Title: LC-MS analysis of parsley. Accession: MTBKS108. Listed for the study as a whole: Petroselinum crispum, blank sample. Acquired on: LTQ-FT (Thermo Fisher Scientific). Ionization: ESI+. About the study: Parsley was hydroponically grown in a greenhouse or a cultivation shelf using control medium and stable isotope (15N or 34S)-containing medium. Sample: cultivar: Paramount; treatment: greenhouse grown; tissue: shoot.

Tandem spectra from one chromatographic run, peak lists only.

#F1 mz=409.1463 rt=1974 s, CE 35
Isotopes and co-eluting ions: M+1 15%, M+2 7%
          mass/charge    relative abundance
              161.093                    10
              247.122                   100
              261.965                     6
              279.051                    80
              280.201                    45
              303.131                     6
              363.133                     8
              364.749                    16
              365.397                    18
              373.419                    10
              378.782                     4
              390.195                    20
              391.239                    16
              391.846                     5

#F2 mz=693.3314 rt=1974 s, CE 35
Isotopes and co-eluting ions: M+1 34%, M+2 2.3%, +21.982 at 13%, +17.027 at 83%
          mass/charge    relative abundance
              244.205                    35
              348.350                    24
              350.229                    13
              370.439                    27
              385.167                    18
              396.977                    22
              407.998                    15
              412.048                    34
              440.176                    16
              448.982                    23
              474.154                    75
              479.516                    14
              517.417                    18
              518.451                    37
              526.230                    32
              532.303                   100
              564.756                    68
              577.802                    24
              641.181                    18
              650.581                    27
              651.614                    24
              658.136                    48
              677.216                    24

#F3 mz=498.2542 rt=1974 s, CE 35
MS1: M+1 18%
          mass/charge    relative abundance
              188.200                    16
              201.061                    19
              209.131                    26
              233.235                    11
              235.021                     5
              265.193                     5
              268.278                     6
              294.940                    37
              298.231                     6
              310.225                     5
              318.073                     5
              320.363                    21
              328.123                    36
              335.229                    39
              336.064                   100
              344.160                    26
              359.136                     8
              362.330                    43
              364.162                     9
              367.282                     6
              368.239                    46
              369.292                     9
              377.465                     9
              389.372                     6
              391.245                     5
              399.884                    11
              409.358                     9
              423.083                    39
              434.029                    18
              438.487                     9
              449.714                     6
              452.320                    16
              455.102                     7
              478.264                    11
              480.280                    81
              489.364                    20

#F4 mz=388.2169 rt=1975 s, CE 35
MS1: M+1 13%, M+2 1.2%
          mass/charge    relative abundance
              209.039                   100

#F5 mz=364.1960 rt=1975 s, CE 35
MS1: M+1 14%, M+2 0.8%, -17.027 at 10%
          mass/charge    relative abundance
              118.847                    14
              120.999                    49
              166.952                    94
              175.202                    37
              184.998                    77
              227.202                    20
              231.999                    10
              235.054                    66
              243.002                    60
              249.187                    19
              262.202                    83
              268.177                    13
              274.145                    34
              288.080                    24
              300.135                    28
              318.259                   100
              322.167                    13
              332.187                    11
              346.181                    90

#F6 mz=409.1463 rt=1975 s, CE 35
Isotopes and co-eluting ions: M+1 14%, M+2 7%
          mass/charge    relative abundance
              230.049                    11
              244.229                     4
              247.093                   100
              271.159                    14
              278.997                    43
              280.068                    24
              292.963                     5
              346.975                     5
              365.080                    62
              367.083                    19
              389.803                     8
              390.659                    17
              391.302                    52
              401.165                     5

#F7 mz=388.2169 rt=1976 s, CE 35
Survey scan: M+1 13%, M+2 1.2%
          mass/charge    relative abundance
              209.019                    69
              210.074                   100
              371.430                     9

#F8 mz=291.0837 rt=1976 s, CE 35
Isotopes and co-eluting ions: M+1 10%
          mass/charge    relative abundance
              126.014                     4
              163.183                     7
              168.113                     4
              177.012                     7
              202.956                    12
              203.963                     6
              228.084                     4
              230.174                     9
              233.007                    11
              245.173                     5
              245.938                     5
              247.014                    23
              272.229                    11
              273.214                   100

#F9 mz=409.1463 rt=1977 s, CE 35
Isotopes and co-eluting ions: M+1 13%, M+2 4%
          mass/charge    relative abundance
              177.213                     9
              204.084                     6
              212.894                    14
              228.202                    14
              245.956                    18
              247.150                    62
              261.275                     8
              276.996                    11
              279.110                    50
              280.131                    79
              282.274                     6
              291.324                    10
              333.901                     6
              348.923                    44
              364.282                    74
              365.207                   100
              367.170                    25
              373.292                    13
              380.225                    19
              391.051                    47
              391.936                     6

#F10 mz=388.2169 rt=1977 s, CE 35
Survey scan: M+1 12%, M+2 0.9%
          mass/charge    relative abundance
              209.129                    84
              210.130                   100
              371.353                     7

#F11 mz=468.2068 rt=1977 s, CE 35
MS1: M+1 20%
          mass/charge    relative abundance
              139.105                     7
              167.018                    52
              184.944                    14
              231.035                    44
              242.069                     6
              245.063                     4
              248.950                    28
              270.013                     5
              276.981                     5
              288.015                    40
              289.079                    66
              299.232                     6
              300.216                     6
              304.374                     4
              305.915                   100
              306.929                    11
              323.146                    15
              335.957                    10
              351.183                     6
              360.742                     5
              379.115                    10
              396.668                    82
              397.270                    42
              403.856                    12
              405.959                     5
              414.752                    63
              415.398                    13
              424.112                     6
              430.202                     9
              432.470                    36
              450.159                    76
              451.100                    29
              459.786                     9

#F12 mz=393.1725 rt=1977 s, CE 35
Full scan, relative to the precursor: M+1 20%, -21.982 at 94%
          mass/charge    relative abundance
              231.122                   100

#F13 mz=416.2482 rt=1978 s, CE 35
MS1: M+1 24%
          mass/charge    relative abundance
              209.042                   100

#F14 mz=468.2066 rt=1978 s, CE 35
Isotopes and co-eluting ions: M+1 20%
          mass/charge    relative abundance
              167.068                    31
              276.708                     4
              288.074                    64
              289.157                    43
              305.887                    96
              336.169                    13
              338.943                     7
              383.285                     5
              396.871                   100
              407.321                     6
              414.479                    26
              415.267                     9
              432.290                    23
              432.986                     6
              450.027                    36
              451.144                     9

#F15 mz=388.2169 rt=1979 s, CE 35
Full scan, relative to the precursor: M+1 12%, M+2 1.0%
          mass/charge    relative abundance
              209.089                    77
              210.023                   100

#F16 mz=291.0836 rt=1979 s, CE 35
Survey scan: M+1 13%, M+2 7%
          mass/charge    relative abundance
              103.882                     6
              121.883                     5
              151.040                     6
              159.107                    11
              175.025                     4
              177.044                     4
              185.075                     6
              202.195                     5
              203.003                     7
              210.228                     8
              215.218                     5
              221.027                     8
              233.259                    18
              245.011                    54
              246.210                    17
              247.132                    12
              250.169                     9
              255.264                     7
              259.086                     4
              260.189                    12
              263.314                     7
              272.197                     6
              273.179                   100
              281.796                    17

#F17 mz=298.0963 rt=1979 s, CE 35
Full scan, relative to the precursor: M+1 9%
          mass/charge    relative abundance
              135.998                   100
              163.026                     5
              253.018                    44

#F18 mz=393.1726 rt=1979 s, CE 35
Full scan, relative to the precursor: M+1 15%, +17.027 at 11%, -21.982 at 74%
          mass/charge    relative abundance
              231.102                   100
              232.154                     5

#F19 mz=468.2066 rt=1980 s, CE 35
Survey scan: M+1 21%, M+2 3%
          mass/charge    relative abundance
              167.056                    23
              231.037                    10
              241.171                     4
              253.085                     5
              270.088                    14
              271.053                    11
              288.113                    44
              289.061                    51
              306.135                   100
              328.706                     4
              330.354                     5
              395.142                     6
              396.932                    81
              414.355                    20
              415.082                    50
              432.341                    12
              433.195                     6
              450.384                    13
              459.771                     4

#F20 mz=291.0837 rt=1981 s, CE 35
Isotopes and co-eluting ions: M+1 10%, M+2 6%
          mass/charge    relative abundance
               87.082                     4
               95.116                     4
              121.066                     6
              132.101                    10
              175.070                     6
              177.071                     7
              181.235                     8
              185.163                     8
              190.044                     4
              192.020                    24
              193.073                     6
              200.887                     9
              203.152                    26
              205.039                     6
              211.268                     6
              217.217                     6
              230.168                     4
              233.062                    16
              247.260                    18
              255.095                     9
              268.273                     4
              273.279                   100

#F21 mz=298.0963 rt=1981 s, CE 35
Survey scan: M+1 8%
          mass/charge    relative abundance
              135.989                   100
              162.944                     6
              253.028                    43

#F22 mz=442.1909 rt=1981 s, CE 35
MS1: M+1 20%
          mass/charge    relative abundance
              145.178                     5
              163.001                     8
              302.898                     5
              320.732                    83
              338.319                    33
              339.007                   100
              424.218                     7

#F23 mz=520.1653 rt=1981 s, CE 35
          mass/charge    relative abundance
              147.064                    19
              162.983                    16
              165.039                    14
              302.960                     9
              308.907                    65
              319.942                     7
              320.868                   100
              323.111                    36
              338.301                    16
              338.930                    70
              343.058                     4
              344.053                     9
              356.162                     7
              484.116                    19
              484.839                    34
              500.994                     5
              501.908                     9
              502.602                    25

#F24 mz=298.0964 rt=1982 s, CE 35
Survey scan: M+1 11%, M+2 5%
          mass/charge    relative abundance
              135.955                   100
              162.976                     5
              253.053                    42

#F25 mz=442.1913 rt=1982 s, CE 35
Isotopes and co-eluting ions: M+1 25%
          mass/charge    relative abundance
              162.872                     9
              321.048                    56
              338.306                    15
              339.022                   100
              356.031                     7
              406.489                     5
              424.138                    11

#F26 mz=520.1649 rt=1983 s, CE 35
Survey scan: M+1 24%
          mass/charge    relative abundance
              146.971                    18
              162.965                    18
              165.023                    21
              303.104                     4
              308.240                    11
              308.932                    56
              320.111                    17
              320.885                   100
              323.054                    36
              326.660                     8
              338.833                    95
              340.680                     6
              344.110                    11
              356.106                     7
              483.971                     6
              484.809                    46
              502.582                    34

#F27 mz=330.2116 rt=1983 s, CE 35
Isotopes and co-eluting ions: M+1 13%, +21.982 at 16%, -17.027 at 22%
          mass/charge    relative abundance
              295.090                     5
              313.188                   100

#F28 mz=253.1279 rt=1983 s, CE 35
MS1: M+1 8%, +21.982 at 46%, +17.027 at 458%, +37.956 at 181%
          mass/charge    relative abundance
              102.947                    16
              133.065                     7
              146.920                     9
              207.104                    32
              235.041                   100

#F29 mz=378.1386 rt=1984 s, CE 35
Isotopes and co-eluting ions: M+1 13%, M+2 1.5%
          mass/charge    relative abundance
              132.112                     6
              199.049                    83
              213.133                     5
              216.151                    16
              242.192                     4
              242.972                     4
              247.007                     7
              247.849                     6
              258.035                     4
              270.193                     6
              274.090                     5
              300.210                     4
              312.294                     7
              314.263                     4
              320.273                     8
              334.178                     7
              341.826                     8
              343.167                     4
              355.426                    12
              360.096                    36
              360.756                   100

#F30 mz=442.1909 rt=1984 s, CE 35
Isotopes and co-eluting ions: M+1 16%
          mass/charge    relative abundance
              162.932                     6
              320.161                    17
              320.900                    65
              338.365                    31
              338.988                   100
              374.058                     6
              424.380                     6

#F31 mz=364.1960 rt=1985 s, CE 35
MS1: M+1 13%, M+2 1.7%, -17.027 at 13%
          mass/charge    relative abundance
              133.125                    21
              135.895                     5
              166.921                     4
              182.057                     4
              186.021                     6
              188.158                     7
              204.084                    12
              211.219                     7
              218.975                    13
              234.009                     9
              236.902                    10
              268.075                     6
              285.021                    14
              290.190                    12
              292.152                    14
              293.154                     6
              304.040                     9
              306.303                     5
              330.184                    29
              330.936                    15
              343.323                     7
              346.101                    25
              348.262                   100
              349.120                    37
              358.195                    10

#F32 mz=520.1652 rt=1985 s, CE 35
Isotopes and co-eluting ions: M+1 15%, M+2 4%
          mass/charge    relative abundance
              146.954                    18
              158.994                     4
              162.916                    28
              165.054                    17
              302.995                     9
              308.180                     7
              308.906                    63
              320.036                    17
              320.788                   100
              323.032                    31
              338.128                     7
              338.848                    73
              344.207                     7
              356.148                    11
              484.133                     9
              484.757                    47
              502.558                    27

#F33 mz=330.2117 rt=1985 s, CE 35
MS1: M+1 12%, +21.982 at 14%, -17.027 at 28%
          mass/charge    relative abundance
              295.087                     7
              312.259                    17
              313.271                   100

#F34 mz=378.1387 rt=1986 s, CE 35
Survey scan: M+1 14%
          mass/charge    relative abundance
              199.044                    49
              275.879                    10
              320.099                     4
              321.859                     6
              334.835                     8
              343.170                     5
              348.230                     4
              350.334                     6
              351.083                     7
              360.234                   100
              361.019                    33

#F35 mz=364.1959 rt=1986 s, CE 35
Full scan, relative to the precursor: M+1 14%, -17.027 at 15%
          mass/charge    relative abundance
              113.002                     9
              133.029                    56
              147.932                     7
              156.043                    10
              185.868                    17
              187.048                    11
              190.013                    11
              196.890                    20
              203.948                    48
              210.057                    14
              216.134                     9
              218.958                    45
              224.954                     6
              226.977                    14
              236.266                    11
              237.154                    15
              241.797                     9
              268.171                     8
              269.126                     7
              276.224                    21
              277.263                    23
              278.057                    13
              278.720                     7
              282.199                     8
              292.115                    66
              313.151                     9
              316.271                    16
              319.105                     8
              320.061                    64
              321.233                    20
              324.675                     5
              330.266                     7
              331.278                    16
              344.742                     9
              348.199                   100
              357.224                    11

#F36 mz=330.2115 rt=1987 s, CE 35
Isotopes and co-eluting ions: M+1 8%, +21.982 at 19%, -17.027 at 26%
          mass/charge    relative abundance
              295.084                     6
              312.272                    21
              313.209                   100

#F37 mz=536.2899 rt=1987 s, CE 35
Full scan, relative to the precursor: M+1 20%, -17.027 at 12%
          mass/charge    relative abundance
              357.266                   100
              518.233                     4
              519.094                     5

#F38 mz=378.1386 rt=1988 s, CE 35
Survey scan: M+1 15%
          mass/charge    relative abundance
              125.037                     4
              141.178                     6
              179.830                    12
              199.004                    69
              208.841                     7
              211.982                     9
              216.971                    12
              218.277                     8
              225.137                    10
              229.938                     6
              251.175                     4
              271.299                     4
              306.143                     8
              317.883                    15
              324.164                     5
              332.404                    15
              334.090                     9
              342.020                     4
              343.027                     7
              350.116                     5
              360.149                   100
              360.939                    58
              369.457                     6

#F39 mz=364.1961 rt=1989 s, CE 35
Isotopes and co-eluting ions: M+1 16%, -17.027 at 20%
          mass/charge    relative abundance
              133.080                    49
              135.165                    10
              163.063                     6
              169.144                     4
              183.125                     8
              186.121                     6
              188.994                     5
              191.940                     4
              204.015                    31
              231.249                     6
              234.083                     6
              245.851                     4
              249.097                     4
              279.205                     9
              285.221                    18
              286.218                     5
              294.274                     7
              304.194                    13
              305.190                     5
              306.253                     5
              313.262                    12
              318.280                     8
              319.196                     7
              320.192                    48
              322.262                    12
              323.245                     8
              330.975                    19
              335.185                     8
              336.038                     5
              338.124                     7
              348.079                   100
              349.119                    42
              354.153                     5
              357.199                    10

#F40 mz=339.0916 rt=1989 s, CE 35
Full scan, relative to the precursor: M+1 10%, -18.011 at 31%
          mass/charge    relative abundance
              162.971                     5
              177.047                     8
              302.896                     5
              320.305                    15
              321.061                   100
